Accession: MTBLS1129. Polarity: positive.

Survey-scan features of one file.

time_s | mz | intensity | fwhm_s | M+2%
158 | 616.319 | 4.6e3 | 2 | -
158 | 323.820 | 3.5e3 | 1 | -
158 | 312.657 | 3.0e3 | 2 | -
158 | 445.245 | 2.8e3 | 2 | -
158 | 357.504 | 1.5e4 | 3 | -
158 | 535.748 | 1.1e4 | 2 | -
158 | 586.331 | 9.9e3 | 2 | -
158 | 608.314 | 8.3e3 | 2 | -
158 | 597.321 | 7.0e3 | 2 | -
158 | 450.590 | 5.0e3 | 2 | -
158 | 594.315 | 4.1e3 | 3 | -
158 | 336.244 | 3.9e3 | 2 | -
158 | 508.266 | 3.5e3 | 2 | -
158 | 177.138 | 3.3e3 | 5 | -
158 | 677.805 | 3.1e3 | 2 | -
158 | 476.771 | 3.0e3 | 2 | -
158 | 224.498 | 3.0e3 | 2 | -
158 | 587.585 | 1.4e4 | 2 | -
158 | 587.334 | 1.1e4 | 2 | -
158 | 587.833 | 9.3e3 | 3 | -
158 | 470.270 | 9.3e3 | 2 | -
158 | 475.988 | 6.4e3 | 2 | -
158 | 404.734 | 5.7e3 | 2 | -
158 | 634.320 | 5.0e3 | 2 | -
158 | 538.975 | 4.4e3 | 1 | -
158 | 588.087 | 4.1e3 | 2 | -
158 | 512.260 | 3.5e3 | 2 | -
158 | 404.990 | 3.1e3 | 1 | -
158 | 470.670 | 3.0e3 | 2 | -
158 | 485.724 | 3.0e3 | 3 | -
159 | 666.393 | 1.3e4 | 2 | -
159 | 758.372 | 1.1e4 | 2 | -
159 | 747.381 | 1.0e4 | 2 | -
159 | 352.672 | 7.3e3 | 2 | -
159 | 470.069 | 6.6e3 | 2 | -
159 | 496.757 | 5.9e3 | 3 | -
159 | 470.469 | 5.5e3 | 2 | -
159 | 634.314 | 5.1e3 | 2 | -
159 | 370.674 | 3.5e3 | 3 | -
159 | 750.397 | 3.4e3 | 3 | -
